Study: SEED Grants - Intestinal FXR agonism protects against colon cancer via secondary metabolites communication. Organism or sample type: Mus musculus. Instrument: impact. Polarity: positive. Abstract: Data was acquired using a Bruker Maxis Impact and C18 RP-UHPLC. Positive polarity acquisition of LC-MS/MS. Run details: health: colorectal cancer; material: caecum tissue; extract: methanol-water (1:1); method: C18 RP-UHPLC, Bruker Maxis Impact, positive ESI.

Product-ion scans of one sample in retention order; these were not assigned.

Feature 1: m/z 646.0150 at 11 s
strong (>30%): 644.0079
medium (5-30%): 298.9560 326.8468 357.9032 397.1559 455.8004 494.8063 526.4092 550.8467 610.3180

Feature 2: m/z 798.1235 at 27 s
strong (>30%): 160.0755
medium (5-30%): 161.0797 177.1023 622.0282
weak (<5%): 623.0339

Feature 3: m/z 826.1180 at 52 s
strong (>30%): 188.0704 622.0297
medium (5-30%): 205.0964 623.0319
weak (<5%): 189.0745

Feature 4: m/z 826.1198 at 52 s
strong (>30%): 622.0290
medium (5-30%): 188.0712 205.0975 623.0302
weak (<5%): 189.0735

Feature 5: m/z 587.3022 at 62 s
strong (>30%): 147.1114 260.1970 587.3035
medium (5-30%): 129.1032 130.0873 195.0741 201.1242 213.0830 310.1020 328.1121

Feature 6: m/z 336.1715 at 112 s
strong (>30%): 110.0725 167.0936 195.0878 239.1144
medium (5-30%): 122.0667 164.1175 166.0596 209.1395 211.1198 222.0845

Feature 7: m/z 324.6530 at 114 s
strong (>30%): 110.0723
medium (5-30%): 136.0757 181.1078 228.1107 235.0816 271.1039 273.1339 284.1031 299.1158 301.1288

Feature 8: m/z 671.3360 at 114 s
strong (>30%): 239.1138 338.1834 671.3342
medium (5-30%): 167.0955 195.0893 211.1186 222.0887 240.1157 453.2137 557.2028

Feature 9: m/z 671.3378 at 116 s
strong (>30%): 239.1149 338.1859 671.3394
medium (5-30%): 167.0945 195.0882 211.1171 222.0849 453.2065 540.2374 557.1995

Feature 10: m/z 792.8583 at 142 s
strong (>30%): 144.0641 167.0354 185.0917 186.0767 204.0884 290.0868 558.2872 558.7884
medium (5-30%): 168.0611 187.0802

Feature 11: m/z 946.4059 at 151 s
strong (>30%): 186.0778 204.0860 290.0872 558.2851 558.7869 639.3147 639.8129 793.3561 912.4871 913.4919

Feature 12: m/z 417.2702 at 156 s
strong (>30%): 191.1010 199.1806
medium (5-30%): 86.0994 173.0912 187.1444 200.1773 201.0854 215.1424 227.1753 286.1769

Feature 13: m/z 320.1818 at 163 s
strong (>30%): 110.0722 120.0804 129.1030 272.1372
medium (5-30%): 112.0881 166.0868 200.1499 213.0890 225.0969 255.1081

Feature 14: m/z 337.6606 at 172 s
strong (>30%): 110.0719
medium (5-30%): 136.0811 162.0916 228.1123 253.0934 271.1003 273.1348 284.1037 299.1140 301.1293

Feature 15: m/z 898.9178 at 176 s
strong (>30%): 898.9135
medium (5-30%): 129.1009 175.1164 217.0813 318.1327 328.1113 346.1224 443.1427 445.2484 578.1965

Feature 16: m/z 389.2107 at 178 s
strong (>30%): 120.0815 155.0801 176.1066 213.0871 221.1296 270.1071
medium (5-30%): 127.0919 129.1036 158.0943 198.1240

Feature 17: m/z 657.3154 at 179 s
strong (>30%): 110.0715 143.1174 253.0930 520.2530 591.7657 657.3104
medium (5-30%): 171.1110 471.2356 530.2838 534.2556

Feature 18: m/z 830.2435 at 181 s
strong (>30%): 790.2640 790.7676 791.2667 793.2684
medium (5-30%): 187.0717 205.0827 718.3270 745.7448 782.2748 793.7716

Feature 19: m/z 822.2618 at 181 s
strong (>30%): 141.0652 159.0780 187.0729 205.0815 302.0950 417.1247 629.2795 718.3278 740.3131 782.2843

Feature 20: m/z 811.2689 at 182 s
strong (>30%): 187.0715 205.0815 314.1333 383.1553 401.1674 417.1281 629.2757 695.2137 718.3238 719.3275

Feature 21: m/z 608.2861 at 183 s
strong (>30%): 120.0804 175.1190 199.0741 215.1051 243.0972 244.1239 344.1421 445.2520 574.2950 575.3029

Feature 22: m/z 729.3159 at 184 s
strong (>30%): 188.0741 226.1185 233.0959 244.1654 261.0906 505.1587
medium (5-30%): 356.1079 390.1336 418.2252 565.2950

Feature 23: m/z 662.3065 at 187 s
strong (>30%): 118.0857 129.1017 175.1073 217.0839 232.1337 289.1505 505.2252
medium (5-30%): 172.0712 189.0877 559.2379

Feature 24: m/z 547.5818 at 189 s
strong (>30%): 118.0872 120.0816 129.1030 171.0772 175.1078 189.0864 217.0826 231.0977
medium (5-30%): 300.1206 346.1252

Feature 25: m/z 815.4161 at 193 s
strong (>30%): 149.0749 260.1063 388.1654 615.3455 743.4051
medium (5-30%): 104.0532 200.1390 257.1234 487.2339 616.3483

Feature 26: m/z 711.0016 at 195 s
strong (>30%): 169.0969 215.1028 276.1669 355.1621 460.7026 461.2034 492.2419 708.3165
medium (5-30%): 240.1346 670.3044

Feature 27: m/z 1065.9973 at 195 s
strong (>30%): 355.1621 908.9156 909.4155 920.3978 921.3995 1065.9957
medium (5-30%): 215.1024 240.1342 492.2401 909.9151

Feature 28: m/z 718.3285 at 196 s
strong (>30%): 175.1190 187.1067 213.0878 215.1026 276.1672 355.1642 460.6994 492.2403 613.6018 613.9394

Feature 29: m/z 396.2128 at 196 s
strong (>30%): 129.1029 159.1144
medium (5-30%): 84.0826 104.0535 130.1059 133.0323 181.1359 183.1501 201.1058 210.1598

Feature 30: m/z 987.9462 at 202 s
strong (>30%): 645.2381 764.2904
medium (5-30%): 213.0842 314.1344 355.1659 429.1607 516.1918 746.2737 765.2983 897.4462

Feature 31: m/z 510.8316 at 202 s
strong (>30%): 155.0817 169.1319 171.1488 197.1289 199.1430 255.1465 272.1726 325.2234 353.2174 470.3094

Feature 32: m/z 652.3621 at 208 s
strong (>30%): 120.0803 165.1015 255.1445 272.1725 273.1211 276.1342 543.3248
medium (5-30%): 244.1652 331.1706 568.3397

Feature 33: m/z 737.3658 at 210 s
strong (>30%): 199.1083 227.1027 233.1489 260.1059 328.1524 388.1648 459.2446
medium (5-30%): 441.2368 460.2476 487.2314

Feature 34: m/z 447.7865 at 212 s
strong (>30%): 183.1486 244.1658 326.1712
medium (5-30%): 201.1254 211.1428 226.1523 229.1181 327.1749 411.2601 439.2520

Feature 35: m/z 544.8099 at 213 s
strong (>30%): 187.1441
medium (5-30%): 175.1185 183.1484 185.0899 188.1471 215.1391 259.1375 268.1642 353.2550 446.2703

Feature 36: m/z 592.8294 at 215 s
strong (>30%): 183.1477 200.1388 211.1443 228.1346
medium (5-30%): 129.1010 185.1643 240.1335 258.1448 344.1485 518.2888

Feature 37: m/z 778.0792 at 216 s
strong (>30%): 120.0815 233.1641 234.1444 261.1602 685.4590
medium (5-30%): 86.0968 129.1032 229.0928 339.2373 686.4628

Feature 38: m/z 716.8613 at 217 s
strong (>30%): 159.1128 187.1078 245.1857 594.7728
medium (5-30%): 86.0975 132.1032 215.1386 258.1089 530.2535 595.2710

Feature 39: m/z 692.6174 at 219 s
strong (>30%): 86.0975 110.0709 129.1034 203.1016 229.0932 231.0965 233.1643 284.1742 339.2387 383.2409

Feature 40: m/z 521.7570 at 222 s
strong (>30%): 129.1031 136.0753 173.1277 232.1404 347.1664 460.2474
medium (5-30%): 158.0927 175.1204 201.1222 215.1147

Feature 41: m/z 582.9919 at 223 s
strong (>30%): 120.0816 129.1019 215.1380 228.1353 244.1663
medium (5-30%): 197.1268 243.1316 259.0926 357.1744 372.1782

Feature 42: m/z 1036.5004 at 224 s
strong (>30%): 242.1498 785.3670 1036.4974
medium (5-30%): 185.1281 232.1406 327.2397 361.1830 561.2983 674.3828 786.3712

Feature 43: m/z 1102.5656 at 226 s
strong (>30%): 557.3672 1102.5658
medium (5-30%): 233.1661 261.1581 262.1171 339.2366 347.2294 375.2011 558.3682 732.3336

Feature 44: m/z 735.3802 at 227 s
strong (>30%): 86.0965 129.1019 211.1469 231.0974 233.1639 339.2397 347.2265 486.2317 557.3679 558.3708

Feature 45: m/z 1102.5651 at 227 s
strong (>30%): 339.2405 557.3660 1102.5630
medium (5-30%): 129.1020 233.1626 347.2306 452.3260 489.2487 558.3707 715.3146

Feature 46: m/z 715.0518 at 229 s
strong (>30%): 143.1183 171.1114 328.1867 399.2255 402.2454 498.2953 515.3254 671.4183 672.4232
medium (5-30%): 215.1019

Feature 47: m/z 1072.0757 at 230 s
strong (>30%): 171.1122 333.0643 399.2230 402.2450 498.2897 569.3302 1072.0763
medium (5-30%): 698.3658 772.4655 843.5045

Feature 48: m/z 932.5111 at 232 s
strong (>30%): 381.2482 500.3075 813.4542 932.5076
medium (5-30%): 211.1422 215.1396 268.1647 433.2093 501.3082 587.3364

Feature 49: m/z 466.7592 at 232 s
strong (>30%): 183.1488 187.1434 215.1395
medium (5-30%): 86.0983 102.0568 143.1192 268.1637 280.1637 346.1806 355.1958

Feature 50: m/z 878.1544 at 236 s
strong (>30%): 215.1031 283.1416 411.1985 575.3538 768.7643 769.0948 769.4301 785.4910 786.4913 878.1478

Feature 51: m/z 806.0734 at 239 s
strong (>30%): 187.1431 215.1389 344.1812 444.1703 546.7702
medium (5-30%): 212.1076 230.1196 457.2741 655.2679 768.3670

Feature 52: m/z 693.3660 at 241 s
strong (>30%): 173.1282 183.1476 201.1241
medium (5-30%): 184.1546 202.1287 211.1479 276.1317 278.1492 312.1884 625.8329

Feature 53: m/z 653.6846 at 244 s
strong (>30%): 136.0749 313.1837
medium (5-30%): 86.0944 110.0702 119.0839 157.1325 212.0947 229.1208 230.1106 533.2445

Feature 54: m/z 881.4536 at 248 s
strong (>30%): 120.0816 173.1279 201.1236
medium (5-30%): 183.1491 260.1070 261.0884 272.1587 276.1338 278.1168 294.1808

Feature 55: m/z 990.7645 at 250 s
strong (>30%): 215.1031 283.1410 300.1668 328.1843 411.1985 908.7170 908.9687 909.4700 990.7635
medium (5-30%): 738.3817

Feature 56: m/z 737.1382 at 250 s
strong (>30%): 129.1035 175.1166 201.1267 213.0860 284.1234 341.1854 374.2523 454.2641 618.3207 737.1312

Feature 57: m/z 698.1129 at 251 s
strong (>30%): 129.1022 201.1229 213.0870
medium (5-30%): 187.1440 229.1179 244.1290 246.1102 284.1243 341.1809 454.2643

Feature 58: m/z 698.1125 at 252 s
strong (>30%): 129.1019 201.1228 213.0873 341.1812
medium (5-30%): 187.1439 229.1176 244.1302 246.1083 284.1247 454.2666

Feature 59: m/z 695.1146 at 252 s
strong (>30%): 201.1232
medium (5-30%): 129.1019 187.1437 213.0864 228.0977 229.1174 244.1292 246.1103 341.1811 454.2648

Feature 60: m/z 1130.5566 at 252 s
strong (>30%): 344.1806 444.1743 457.2662 936.4299 937.4322
medium (5-30%): 215.1385 385.1347 768.3511 867.4199 1035.5062

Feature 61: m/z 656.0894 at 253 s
strong (>30%): 201.1229
medium (5-30%): 129.1020 187.1440 202.1253 215.1393 226.1196 229.1177 244.1291 246.1075 341.1820

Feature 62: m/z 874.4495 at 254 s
strong (>30%): 201.1234 229.1180 874.4485
medium (5-30%): 129.1030 202.1275 218.1495 228.0982 333.1747 341.1791 853.4437

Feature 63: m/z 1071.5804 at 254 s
strong (>30%): 1071.5792
medium (5-30%): 316.1343 413.2571 542.2990 659.3328 782.3849 810.3826 827.4089 923.4650 940.4924

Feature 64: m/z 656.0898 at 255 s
strong (>30%): 201.1235
medium (5-30%): 129.1034 145.0618 187.1434 202.1265 228.0987 229.1170 244.1302 246.1089 341.1811

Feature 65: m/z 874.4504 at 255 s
strong (>30%): 201.1222
medium (5-30%): 129.1033 141.1005 228.0974 229.1151 230.1209 438.1960 474.2150 852.9451 874.4484

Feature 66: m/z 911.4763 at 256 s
strong (>30%): 159.0912 172.0708 228.0972 245.1850 286.1140 659.3321 845.4125 845.9290 846.4263 911.4728

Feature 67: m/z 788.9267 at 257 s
strong (>30%): 159.0910 172.0706 245.1858 506.2723 704.4454 723.3759 723.8784 732.4380 733.4399
medium (5-30%): 666.8397

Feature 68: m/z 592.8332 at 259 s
strong (>30%): 129.1013 136.0744 183.1504 184.0720 211.1420 226.1535 261.1552 282.1802 401.2301 486.3042

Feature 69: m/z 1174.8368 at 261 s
strong (>30%): 399.2041 650.3294 651.3113 803.4100 804.4052 818.4190 819.4254
medium (5-30%): 567.2875 1051.5087 1052.0095

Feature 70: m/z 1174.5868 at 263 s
strong (>30%): 252.1367 399.2028 650.3311 651.3060 803.4067 804.4096 818.4153 1052.0081 1052.5153
medium (5-30%): 553.2763

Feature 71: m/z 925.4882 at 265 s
strong (>30%): 922.0075
medium (5-30%): 159.0908 173.0923 201.0847 456.2108 745.8729 858.9370 859.4351 859.9415 923.0112

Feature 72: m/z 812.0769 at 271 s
strong (>30%): 120.0810 271.1517 360.1978 384.2375 473.2818 549.2507 549.7510 586.3699 715.4088 729.8387

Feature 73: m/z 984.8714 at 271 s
strong (>30%): 268.1653 353.2548 355.1972 381.2499 500.3079 501.3105 587.3394 676.4149
medium (5-30%): 907.4963 907.8262

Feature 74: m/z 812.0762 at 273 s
strong (>30%): 120.0805 263.1007 360.1984 384.2360 473.2809 549.2578 549.7526 586.3657 610.3345 715.4111

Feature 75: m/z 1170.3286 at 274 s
strong (>30%): 252.1348 371.2079 399.2023 650.3303 651.3106 652.3167 804.4067 818.4178 1051.5089 1052.0143

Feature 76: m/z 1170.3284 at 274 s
strong (>30%): 252.1335 371.2074 399.2014 651.3087 652.3113 804.4040 818.4200 819.4232 1051.5104 1052.0178

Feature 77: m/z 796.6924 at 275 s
strong (>30%): 129.1015 173.1279 201.1231
medium (5-30%): 101.0723 171.1486 183.1523 211.1412 642.4044 722.9025 796.6898

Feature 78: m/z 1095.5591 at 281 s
strong (>30%): 185.1652 213.1602 279.1694 284.1394 412.1965 511.2585 890.4495 890.9553 920.4695 1095.5582

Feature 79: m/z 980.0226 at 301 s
strong (>30%): 169.0978 186.0875 243.1313 268.1654 299.1729 357.1791 429.1731 542.2556 638.3121 655.3376

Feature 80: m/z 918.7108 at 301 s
strong (>30%): 110.0727 112.0370 155.0824 201.1223 211.1447 226.1181 272.1556 284.1707 385.2402 482.2691

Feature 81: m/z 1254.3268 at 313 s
strong (>30%): 120.0794 138.0541 168.0649 204.0856 258.1446 290.0861 366.1406 638.3172 655.3367 768.4215

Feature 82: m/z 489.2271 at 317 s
strong (>30%): 105.0709
medium (5-30%): 111.0431 119.0498 149.1353 184.0711 199.1526 201.1272 203.1779 277.2142 487.3216

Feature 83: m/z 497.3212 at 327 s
strong (>30%): 184.0725 497.3235
medium (5-30%): 110.0701 116.0037 116.0662 165.1306 182.9709 329.9409 337.2719 376.3398

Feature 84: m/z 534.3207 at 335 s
strong (>30%): 184.0730
medium (5-30%): 104.1086 125.0018 185.0755 518.3276 534.3141
weak (<5%): 147.1154 258.1096

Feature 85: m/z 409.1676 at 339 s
strong (>30%): 409.1704
medium (5-30%): 184.0718
weak (<5%): 110.0745 225.1390 268.0734 275.0898 289.1032 351.1766 369.2002 407.2411

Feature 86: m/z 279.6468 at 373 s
strong (>30%): 125.0006 184.0723 190.9618 216.9779
medium (5-30%): 104.1079 136.9319 162.9486 172.9527 198.9655 240.0988

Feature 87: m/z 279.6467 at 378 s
strong (>30%): 149.0108 184.0746 190.9630 216.9776
medium (5-30%): 104.1054 154.9416 162.9455 172.9519 180.9598 198.9662

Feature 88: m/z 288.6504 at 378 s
strong (>30%): 104.1069 184.0726 196.9279 214.9398 237.9925 256.0033
medium (5-30%): 125.0000 188.9244 190.9629 216.9769

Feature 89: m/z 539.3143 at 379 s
strong (>30%): 483.2473
medium (5-30%): 104.1072 146.9814 184.0731 337.2728 473.1984 484.2511 502.3277
weak (<5%): 240.1000 337.2061

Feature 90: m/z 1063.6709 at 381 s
strong (>30%): 104.1072 184.0736 483.2487 520.3411 542.3213 543.3267 544.3414
medium (5-30%): 484.2521 521.3425 545.3421

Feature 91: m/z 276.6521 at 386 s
strong (>30%): 124.9998 136.9308 184.0717 190.9630
medium (5-30%): 104.1079 154.9400 162.9482 170.9152 216.9733 240.1002

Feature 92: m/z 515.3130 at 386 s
strong (>30%): 146.9819 313.2740 459.2477
medium (5-30%): 104.1069 184.0727 240.1000 314.2761
weak (<5%): 181.0254 239.2338 257.2468

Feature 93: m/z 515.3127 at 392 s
strong (>30%): 459.2476
medium (5-30%): 104.1075 146.9818 313.2734 460.2518 478.3282
weak (<5%): 184.0739 216.9787 240.0982

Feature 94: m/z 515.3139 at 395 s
strong (>30%): 459.2465
medium (5-30%): 104.1079 146.9829 184.0713 313.2752
weak (<5%): 415.2137 478.3305

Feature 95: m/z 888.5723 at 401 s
strong (>30%): 485.2643 544.3364
medium (5-30%): 104.1076 184.0729 486.2679 545.3397 546.3422
weak (<5%): 487.2727

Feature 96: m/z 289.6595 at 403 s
strong (>30%): 104.1087 184.0734 190.9653 214.9428 256.0029
medium (5-30%): 124.9985 216.9753 237.9955 252.9545 274.0134

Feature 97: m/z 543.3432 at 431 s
strong (>30%): 487.2785
medium (5-30%): 104.1075 146.9818 341.3036 488.2813 506.3593
weak (<5%): 543.3484

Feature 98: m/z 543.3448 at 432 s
strong (>30%): 487.2795
medium (5-30%): 104.1076 146.9822 341.3047 488.2809 506.3600

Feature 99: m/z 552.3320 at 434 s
strong (>30%): 184.0733
medium (5-30%): 104.1082 124.9994 185.0789 282.0056 506.3603 524.3703
weak (<5%): 314.0300 341.3092 525.3785

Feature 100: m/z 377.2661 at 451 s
strong (>30%): 377.2630
medium (5-30%): 81.0709 133.9316 146.9955 249.0952 337.2016 338.2063 342.1738 356.2065 357.2199

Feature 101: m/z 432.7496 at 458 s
strong (>30%): 184.0738
medium (5-30%): 86.0993 125.0012 130.9993 158.9948 163.0137 181.0230 245.0520 267.0606 419.2470

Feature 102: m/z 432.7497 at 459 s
strong (>30%): 124.9991 163.0143 184.0723
medium (5-30%): 140.9842 181.0256 185.0739 189.0097 234.9490 273.0496 419.2571

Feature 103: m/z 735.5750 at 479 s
strong (>30%): 184.0734 379.2815
medium (5-30%): 185.0784 380.2856 732.5632

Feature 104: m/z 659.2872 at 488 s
strong (>30%): 659.2878
medium (5-30%): 184.0718
weak (<5%): 104.1052 140.0729 147.1190 167.9893 313.2818 478.3240 527.2102 583.2396

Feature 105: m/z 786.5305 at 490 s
strong (>30%): 184.0736 478.3295 502.3302
medium (5-30%): 185.0766 479.3307 503.3335 575.5043 576.5065
weak (<5%): 363.9871 443.2529

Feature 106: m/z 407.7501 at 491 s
strong (>30%): 124.9994 163.0153 181.0275 184.0742 189.0065 334.1666 335.1640
medium (5-30%): 174.9910 185.0100 352.1783

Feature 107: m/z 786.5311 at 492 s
strong (>30%): 184.0740 478.3297 502.3297
medium (5-30%): 185.0782 363.9835 479.3328 496.2331 503.3338 520.2302 575.5033

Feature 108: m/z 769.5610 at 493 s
strong (>30%): 184.0735
medium (5-30%): 146.9812 597.4840 721.4763 758.5674
weak (<5%): 185.0752 575.5032 576.5079 598.4886 759.5717

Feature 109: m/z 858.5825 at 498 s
strong (>30%): 184.0737 675.5188 799.5101 858.5802
medium (5-30%): 185.0773 676.5205 800.5118 856.5657
weak (<5%): 502.3315 801.5179

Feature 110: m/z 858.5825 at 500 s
strong (>30%): 184.0733
medium (5-30%): 675.5189 799.5126 800.5089 856.5668 858.5821
weak (<5%): 185.0778 676.5247 855.5522

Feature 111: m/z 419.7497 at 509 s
strong (>30%): 125.0001 163.0151 184.0750 189.0044
medium (5-30%): 169.0180 174.9915 177.0200 185.0100 190.9958 199.0291

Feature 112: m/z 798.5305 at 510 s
strong (>30%): 184.0737 502.3298
medium (5-30%): 124.9995 185.0735 478.3260 503.3312
weak (<5%): 363.9862 520.2318 600.5050 737.4591

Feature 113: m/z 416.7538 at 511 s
strong (>30%): 125.0000 131.0002 151.0088 163.0120 184.0728 239.0580
medium (5-30%): 172.9927 174.9882 225.0414 335.1714

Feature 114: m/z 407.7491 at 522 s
strong (>30%): 125.0000 131.0005 163.0149 183.0295 184.0751 185.0098 189.0063 201.0047
medium (5-30%): 149.0127 174.9898

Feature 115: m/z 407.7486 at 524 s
strong (>30%): 125.0009 151.0066 154.9973 163.0159 174.9930 184.0726 189.0025 203.0191 225.0395 334.1695

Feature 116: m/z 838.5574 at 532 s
strong (>30%): 184.0737
medium (5-30%): 185.0763 655.4892 779.4854 838.5590
weak (<5%): 478.3278 550.3318 656.4922 780.4826

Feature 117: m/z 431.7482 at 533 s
strong (>30%): 124.9990 163.0157 184.0736 189.0072
medium (5-30%): 86.0972 140.9826 153.9932 166.9997 178.9995 419.2589

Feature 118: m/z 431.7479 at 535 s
strong (>30%): 125.0000 140.9861 163.0145 184.0731 189.0064 419.2597
medium (5-30%): 191.0019 209.0115 215.0202 382.1650
